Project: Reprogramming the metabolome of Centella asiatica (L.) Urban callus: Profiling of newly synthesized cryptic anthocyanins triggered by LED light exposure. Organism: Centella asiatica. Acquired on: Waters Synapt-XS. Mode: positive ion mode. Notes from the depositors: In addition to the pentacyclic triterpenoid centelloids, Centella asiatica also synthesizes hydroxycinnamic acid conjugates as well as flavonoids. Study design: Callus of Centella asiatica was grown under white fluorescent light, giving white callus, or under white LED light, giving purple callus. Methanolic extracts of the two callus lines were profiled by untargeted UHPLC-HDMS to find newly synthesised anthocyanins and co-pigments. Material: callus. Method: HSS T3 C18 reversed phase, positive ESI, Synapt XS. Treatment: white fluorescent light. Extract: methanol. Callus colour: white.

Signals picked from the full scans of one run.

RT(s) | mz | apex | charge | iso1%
667 | 224.146 | 3.6e2 | - | -
667 | 411.118 | 3.5e2 | - | -
667 | 429.138 | 2.7e2 | - | -
667 | 194.132 | 2.5e2 | - | -
667 | 293.208 | 3.7e2 | - | -
667 | 722.343 | 2.7e2 | - | -
667 | 419.204 | 5.9e2 | - | -
667 | 598.297 | 5.6e2 | 1 | 39
667 | 751.336 | 5.1e2 | 1 | 59
667 | 936.419 | 6.4e2 | - | -
667 | 419.211 | 6.2e2 | 1 | 34
667 | 603.257 | 4.2e2 | 1 | 32
667 | 599.291 | 2.6e2 | - | -
667 | 330.138 | 2.6e2 | - | -
667 | 265.125 | 2.5e2 | - | -
667 | 548.151 | 3.5e2 | - | -
667 | 251.145 | 2.8e2 | - | -
668 | 721.340 | 3.5e2 | - | -
668 | 603.244 | 3.4e2 | - | -
668 | 479.163 | 2.5e2 | - | -
668 | 412.256 | 2.4e2 | 1 | 40
668 | 686.315 | 5.8e2 | - | -
668 | 937.439 | 3.1e2 | 1 | 46
668 | 465.177 | 2.6e2 | - | -
668 | 936.406 | 6.3e2 | - | -
668 | 691.289 | 3.4e2 | 1 | 53
668 | 691.271 | 3.0e2 | - | -
668 | 627.396 | 2.7e2 | - | -
668 | 686.330 | 3.3e2 | - | -
669 | 387.141 | 3.7e2 | - | -
669 | 536.148 | 3.0e2 | - | -
669 | 287.080 | 2.8e2 | - | -
669 | 937.421 | 3.2e2 | - | -
669 | 548.163 | 5.8e2 | - | -
669 | 505.158 | 3.3e2 | - | -
669 | 273.189 | 2.4e2 | - | -
669 | 688.298 | 8.2e2 | 1 | 44
669 | 861.507 | 3.0e2 | 1 | 70
670 | 431.264 | 5.3e2 | - | -
670 | 861.526 | 4.0e2 | - | -
670 | 451.136 | 3.0e2 | - | -
670 | 548.654 | 2.8e2 | - | -
670 | 431.759 | 2.5e2 | - | -
670 | 906.415 | 2.4e2 | 1 | 59
670 | 247.187 | 5.5e2 | - | -
670 | 187.139 | 2.9e2 | - | -
670 | 689.310 | 2.6e2 | - | -
670 | 452.296 | 2.7e2 | - | -
671 | 729.225 | 7.0e2 | 1 | 41
671 | 401.208 | 4.5e2 | - | -
671 | 691.302 | 4.2e2 | - | -
671 | 747.236 | 4.1e2 | - | -
671 | 483.168 | 3.8e2 | - | -
671 | 437.270 | 3.5e2 | - | -
671 | 407.127 | 3.3e2 | - | -
671 | 421.128 | 3.0e2 | - | -
671 | 889.256 | 2.4e2 | - | -
671 | 429.138 | 3.9e2 | - | -
671 | 200.004 | 3.1e2 | - | -
671 | 452.251 | 3.5e2 | - | -
671 | 730.225 | 3.5e2 | 1 | 34
671 | 219.118 | 2.6e2 | - | -
671 | 411.131 | 2.6e2 | - | -
672 | 532.189 | 2.3e2 | - | -
672 | 531.194 | 7.8e2 | 1 | 28
672 | 452.241 | 2.8e2 | - | -
672 | 513.177 | 2.7e2 | - | -
672 | 419.209 | 2.5e2 | - | -
672 | 588.151 | 3.0e2 | - | -
673 | 280.119 | 2.6e2 | - | -
673 | 187.142 | 2.3e2 | - | -
673 | 1151.313 | 2.6e2 | 1 | 68
673 | 537.173 | 2.8e2 | 1 | 39
673 | 502.171 | 2.4e2 | - | -
673 | 720.328 | 8.1e2 | 1 | 41
674 | 531.186 | 3.1e2 | - | -
674 | 535.154 | 3.9e2 | - | -
674 | 721.350 | 2.4e2 | - | -
674 | 484.297 | 2.8e2 | - | -
674 | 569.169 | 2.8e2 | - | -
675 | 537.158 | 3.0e2 | - | -
675 | 882.893 | 2.8e2 | 3 | 97
675 | 569.176 | 2.8e2 | - | -
675 | 587.172 | 7.8e2 | - | -
675 | 462.307 | 4.0e2 | - | -
675 | 553.332 | 3.4e2 | - | -
675 | 548.665 | 3.3e2 | - | -
675 | 501.216 | 3.2e2 | 1 | 49
675 | 691.319 | 2.9e2 | 1 | 52
675 | 423.124 | 4.9e2 | 1 | 39
675 | 484.292 | 4.2e2 | - | -
675 | 341.181 | 2.9e2 | - | -
675 | 569.161 | 2.4e2 | - | -
675 | 371.180 | 2.3e2 | - | -
676 | 505.164 | 4.3e2 | 1 | 29
676 | 339.146 | 3.5e2 | - | -
676 | 389.188 | 2.7e2 | 1 | 41
676 | 501.206 | 3.1e2 | - | -
676 | 549.169 | 2.4e2 | - | -
676 | 617.200 | 8.2e2 | 1 | 32
676 | 437.142 | 7.8e2 | 1 | 25
676 | 325.133 | 4.3e2 | - | -
676 | 354.315 | 2.5e2 | - | -
676 | 344.151 | 2.4e2 | - | -
676 | 195.085 | 2.4e2 | - | -
676 | 389.196 | 2.7e2 | - | -
677 | 861.346 | 3.2e2 | 1 | 75
677 | 504.249 | 3.0e2 | - | -
677 | 504.265 | 3.0e2 | - | -
677 | 812.398 | 2.5e2 | - | -
677 | 452.283 | 6.6e2 | 1 | 25
677 | 195.081 | 5.5e2 | - | -
677 | 660.252 | 3.2e2 | 1 | 31
677 | 481.151 | 2.9e2 | - | -
677 | 861.359 | 2.8e2 | 1 | 86
677 | 291.168 | 2.5e2 | - | -
678 | 515.182 | 2.6e2 | - | -
678 | 357.181 | 2.4e2 | - | -
678 | 371.186 | 2.5e2 | - | -
678 | 721.309 | 2.4e2 | - | -
678 | 434.236 | 7.6e2 | 1 | 29
678 | 439.193 | 7.4e2 | 1 | 29
678 | 436.257 | 2.4e2 | 1 | 44
679 | 365.211 | 6.6e2 | - | -
679 | 720.327 | 4.8e2 | 1 | 48
679 | 399.196 | 3.7e2 | - | -
679 | 200.002 | 2.5e2 | - | -
679 | 720.318 | 4.5e2 | 1 | 51
679 | 608.436 | 3.2e2 | - | -
679 | 591.256 | 4.6e2 | - | -
679 | 533.245 | 4.0e2 | 1 | 40
679 | 323.151 | 2.7e2 | - | -
680 | 624.275 | 7.4e2 | 1 | 43
680 | 629.235 | 6.1e2 | 1 | 27
680 | 608.425 | 3.5e2 | - | -
680 | 193.102 | 2.8e2 | - | -
680 | 624.284 | 7.4e2 | - | -
680 | 341.166 | 3.9e2 | - | -
680 | 535.146 | 2.8e2 | - | -
680 | 537.164 | 2.3e2 | 1 | 49
680 | 224.146 | 3.7e2 | - | -
680 | 361.195 | 2.4e2 | - | -
680 | 551.152 | 5.4e2 | - | -
680 | 661.261 | 5.8e2 | 1 | 31
680 | 442.302 | 3.8e2 | - | -
680 | 280.119 | 2.7e2 | - | -
681 | 656.302 | 5.6e2 | - | -
681 | 447.255 | 4.3e2 | - | -
681 | 505.157 | 2.7e2 | - | -
681 | 341.163 | 2.6e2 | - | -
681 | 200.002 | 2.3e2 | - | -
681 | 626.292 | 8.3e2 | 1 | 31
681 | 221.135 | 6.2e2 | - | -
681 | 548.657 | 3.2e2 | - | -
682 | 345.199 | 4.2e2 | - | -
682 | 163.088 | 3.4e2 | - | -
682 | 177.107 | 3.9e2 | - | -
682 | 548.164 | 4.2e2 | - | -
682 | 631.239 | 4.0e2 | 1 | 51
683 | 249.134 | 7.6e2 | 1 | 22
683 | 460.231 | 2.8e2 | - | -
683 | 482.292 | 2.3e2 | - | -
683 | 691.253 | 3.8e2 | - | -
683 | 705.226 | 2.3e2 | - | -
683 | 1355.502 | 4.8e2 | 1 | 75
683 | 420.204 | 4.7e2 | - | -
683 | 214.103 | 4.6e2 | - | -
683 | 668.295 | 3.5e2 | - | -
683 | 581.262 | 2.7e2 | - | -
683 | 273.095 | 2.6e2 | - | -
683 | 1355.551 | 5.5e2 | 1 | 69
683 | 403.212 | 4.3e2 | 1 | 28
683 | 619.246 | 4.2e2 | - | -
683 | 1355.480 | 3.1e2 | 1 | 105
683 | 705.249 | 2.8e2 | - | -
683 | 235.114 | 2.6e2 | - | -
683 | 728.316 | 2.6e2 | - | -
683 | 649.264 | 7.0e2 | 1 | 36
683 | 217.105 | 4.6e2 | - | -
683 | 200.005 | 2.7e2 | - | -
683 | 1356.591 | 2.4e2 | 1 | 39
683 | 705.216 | 2.3e2 | - | -
684 | 371.178 | 5.5e2 | - | -
684 | 535.151 | 5.2e2 | - | -
685 | 423.124 | 4.6e2 | - | -
685 | 195.081 | 5.7e2 | - | -
685 | 533.194 | 5.2e2 | - | -
685 | 178.072 | 2.3e2 | - | -
685 | 535.150 | 5.2e2 | - | -
685 | 224.145 | 3.7e2 | - | -
685 | 186.071 | 3.2e2 | - | -
685 | 349.153 | 2.7e2 | - | -
686 | 720.337 | 2.7e2 | 1 | 25
686 | 551.254 | 2.6e2 | - | -
686 | 634.230 | 2.5e2 | - | -
686 | 711.322 | 7.4e2 | 1 | 36
686 | 548.164 | 2.8e2 | - | -
686 | 712.318 | 3.0e2 | 1 | 29
687 | 655.293 | 2.4e2 | - | -
687 | 437.218 | 2.3e2 | - | -
687 | 369.156 | 6.3e2 | - | -
687 | 684.304 | 5.3e2 | - | -
687 | 351.147 | 5.2e2 | - | -
687 | 553.166 | 4.6e2 | - | -
687 | 435.196 | 3.7e2 | - | -
687 | 343.142 | 3.2e2 | - | -
687 | 337.117 | 3.0e2 | - | -
687 | 439.328 | 2.9e2 | - | -
687 | 516.207 | 2.3e2 | - | -
687 | 729.332 | 3.4e2 | - | -
687 | 522.261 | 3.2e2 | - | -
687 | 437.206 | 2.4e2 | - | -
687 | 946.422 | 5.5e2 | - | -
687 | 711.307 | 3.3e2 | - | -
687 | 534.214 | 2.6e2 | - | -
688 | 186.069 | 3.8e2 | - | -
688 | 516.182 | 2.9e2 | - | -
688 | 1083.333 | 2.5e2 | 1 | 53
688 | 553.177 | 5.5e2 | - | -
688 | 337.122 | 2.7e2 | - | -
688 | 947.415 | 2.6e2 | - | -
688 | 369.150 | 3.7e2 | - | -
688 | 918.447 | 3.2e2 | - | -
688 | 720.327 | 2.7e2 | 1 | 53
689 | 195.082 | 5.0e2 | - | -
689 | 633.269 | 4.5e2 | - | -
689 | 371.175 | 3.5e2 | 1 | 35
689 | 419.210 | 3.1e2 | - | -
689 | 456.219 | 2.5e2 | - | -
689 | 553.189 | 2.5e2 | - | -
689 | 934.413 | 6.4e2 | - | -
689 | 934.384 | 6.2e2 | 1 | 69
689 | 619.215 | 5.0e2 | - | -
689 | 371.178 | 4.1e2 | - | -
690 | 551.178 | 4.5e2 | - | -
690 | 441.139 | 2.8e2 | - | -
690 | 1233.393 | 2.5e2 | - | -
690 | 543.317 | 2.3e2 | - | -
690 | 551.194 | 3.7e2 | - | -
690 | 601.205 | 3.4e2 | - | -
690 | 181.066 | 2.8e2 | - | -
690 | 455.154 | 2.3e2 | - | -
690 | 499.164 | 6.3e2 | - | -
690 | 587.194 | 4.1e2 | 1 | 39
690 | 319.106 | 5.5e2 | - | -
690 | 639.185 | 5.0e2 | - | -
690 | 587.184 | 3.9e2 | - | -
690 | 684.314 | 2.7e2 | 1 | 59
691 | 917.438 | 3.9e2 | - | -
691 | 354.320 | 3.4e2 | - | -
691 | 280.122 | 2.4e2 | - | -
691 | 639.173 | 4.5e2 | - | -
691 | 689.248 | 4.2e2 | 1 | 62
691 | 389.188 | 3.9e2 | - | -
691 | 918.402 | 2.4e2 | - | -
691 | 171.165 | 2.6e2 | - | -
692 | 935.426 | 2.3e2 | 1 | 49
692 | 917.406 | 3.9e2 | - | -
692 | 354.313 | 3.4e2 | - | -
692 | 249.131 | 3.0e2 | - | -
692 | 689.260 | 4.5e2 | - | -
692 | 341.269 | 2.6e2 | - | -
692 | 589.245 | 3.3e2 | 1 | 39
693 | 303.107 | 5.1e2 | - | -
693 | 689.268 | 4.6e2 | - | -
693 | 548.660 | 3.7e2 | 2 | 40
693 | 355.186 | 2.4e2 | - | -
693 | 619.261 | 6.2e2 | - | -
693 | 303.112 | 3.6e2 | - | -
693 | 589.237 | 2.5e2 | - | -
694 | 419.204 | 3.9e2 | 1 | 36
694 | 619.244 | 7.3e2 | 1 | 36
694 | 749.353 | 4.7e2 | - | -
694 | 620.263 | 2.7e2 | 1 | 39
694 | 659.236 | 2.3e2 | - | -
694 | 749.318 | 5.1e2 | - | -
694 | 354.309 | 2.5e2 | - | -
694 | 688.305 | 3.6e2 | - | -
694 | 500.171 | 3.5e2 | 1 | 35
695 | 177.067 | 6.4e2 | - | -
695 | 200.005 | 3.9e2 | - | -
696 | 535.151 | 3.2e2 | - | -
696 | 340.148 | 2.8e2 | - | -
696 | 307.120 | 3.6e2 | - | -
696 | 548.660 | 3.4e2 | - | -
696 | 917.388 | 2.9e2 | 1 | 52
696 | 354.321 | 2.5e2 | - | -
696 | 720.310 | 3.2e2 | 1 | 39
696 | 569.239 | 2.5e2 | - | -
697 | 569.215 | 6.1e2 | 1 | 36
697 | 622.259 | 5.0e2 | - | -
697 | 719.325 | 4.5e2 | - | -
697 | 627.215 | 4.4e2 | - | -
697 | 183.096 | 4.1e2 | - | -
697 | 569.207 | 5.8e2 | 1 | 37
697 | 917.423 | 3.4e2 | 1 | 36
697 | 533.210 | 3.0e2 | - | -
697 | 224.146 | 4.1e2 | - | -
697 | 565.164 | 3.2e2 | - | -
697 | 573.301 | 2.3e2 | 1 | 24
697 | 917.404 | 3.2e2 | - | -
697 | 595.342 | 2.8e2 | - | -
697 | 200.003 | 2.6e2 | - | -
698 | 617.324 | 3.5e2 | - | -
698 | 523.150 | 3.4e2 | - | -
698 | 551.313 | 2.9e2 | - | -
698 | 553.172 | 2.5e2 | 1 | 39
698 | 688.303 | 2.4e2 | 1 | 61
698 | 417.184 | 4.2e2 | 1 | 29
698 | 419.209 | 2.6e2 | - | -
698 | 617.343 | 2.3e2 | - | -
698 | 639.173 | 2.3e2 | - | -
698 | 435.201 | 2.5e2 | - | -
699 | 523.138 | 4.1e2 | - | -
699 | 351.147 | 5.1e2 | - | -
699 | 619.249 | 6.1e2 | - | -
699 | 815.336 | 5.7e2 | 1 | 41
699 | 379.228 | 4.4e2 | - | -
699 | 369.156 | 3.3e2 | - | -
699 | 855.326 | 3.0e2 | 1 | 47
699 | 355.178 | 2.7e2 | - | -
699 | 355.189 | 2.5e2 | 1 | 39
699 | 637.264 | 2.7e2 | 1 | 36
699 | 855.340 | 2.7e2 | 1 | 52
699 | 856.274 | 2.4e2 | 2 | 85
699 | 401.198 | 2.3e2 | - | -
700 | 620.248 | 2.5e2 | - | -
700 | 466.273 | 4.0e2 | 1 | 32
700 | 856.258 | 3.1e2 | 2 | 76
700 | 354.322 | 2.5e2 | - | -
700 | 280.118 | 3.3e2 | - | -
700 | 444.293 | 8.1e2 | - | -
700 | 186.070 | 6.0e2 | - | -
700 | 196.088 | 4.3e2 | - | -
700 | 187.142 | 2.9e2 | - | -
700 | 204.083 | 2.9e2 | - | -
700 | 889.362 | 2.5e2 | - | -
700 | 369.104 | 2.5e2 | - | -
700 | 1256.379 | 2.3e2 | - | -
701 | 889.334 | 2.6e2 | - | -
701 | 553.348 | 2.4e2 | - | -
701 | 196.084 | 6.1e2 | - | -
701 | 438.147 | 3.7e2 | - | -
701 | 261.081 | 3.6e2 | - | -
701 | 551.304 | 2.4e2 | - | -
701 | 600.188 | 4.5e2 | 1 | 35
701 | 1236.441 | 3.5e2 | - | -
701 | 619.259 | 2.9e2 | - | -
701 | 424.123 | 3.1e2 | 1 | 45
701 | 640.194 | 3.0e2 | - | -
702 | 585.169 | 7.9e2 | - | -
702 | 635.230 | 6.7e2 | - | -
702 | 1236.370 | 3.8e2 | - | -
702 | 1250.439 | 3.0e2 | - | -
702 | 398.201 | 7.4e2 | - | -
702 | 236.111 | 6.8e2 | - | -
702 | 551.318 | 2.6e2 | - | -
702 | 164.055 | 2.3e2 | - | -
702 | 371.182 | 3.9e2 | - | -
702 | 1255.399 | 3.3e2 | 1 | 73
702 | 399.198 | 3.1e2 | - | -
702 | 541.302 | 2.8e2 | 1 | 35
702 | 222.095 | 2.4e2 | - | -
702 | 419.203 | 5.1e2 | - | -
702 | 420.210 | 3.2e2 | 1 | 29
702 | 1250.407 | 2.4e2 | - | -
702 | 428.297 | 5.2e2 | 1 | 38
702 | 424.130 | 4.1e2 | - | -
702 | 1255.371 | 3.7e2 | - | -
702 | 1255.338 | 2.4e2 | - | -
703 | 436.252 | 6.2e2 | - | -
703 | 455.162 | 3.8e2 | - | -
703 | 535.150 | 3.7e2 | 1 | 38
703 | 509.133 | 3.4e2 | - | -
703 | 441.208 | 7.4e2 | - | -
703 | 535.140 | 3.1e2 | - | -
703 | 718.296 | 3.0e2 | 1 | 43
703 | 457.173 | 2.5e2 | - | -
703 | 369.114 | 2.3e2 | - | -
704 | 531.180 | 2.8e2 | - | -
704 | 374.199 | 4.0e2 | - | -
704 | 543.192 | 2.6e2 | - | -
705 | 580.377 | 3.5e2 | - | -
705 | 475.174 | 5.3e2 | - | -
705 | 371.177 | 5.2e2 | - | -
705 | 828.254 | 2.6e2 | - | -
705 | 635.235 | 2.5e2 | - | -
705 | 522.259 | 6.3e2 | 1 | 22
705 | 455.263 | 5.3e2 | - | -
705 | 828.237 | 2.7e2 | 2 | 82
706 | 354.314 | 3.1e2 | - | -
706 | 591.215 | 2.9e2 | - | -
707 | 321.102 | 4.7e2 | - | -
707 | 341.162 | 3.4e2 | 1 | 34
707 | 622.441 | 2.5e2 | - | -
708 | 163.053 | 8.2e2 | - | -
708 | 944.413 | 2.6e2 | 1 | 48
708 | 1169.360 | 5.3e2 | - | -
708 | 1169.315 | 5.2e2 | - | -
708 | 1170.379 | 2.7e2 | - | -
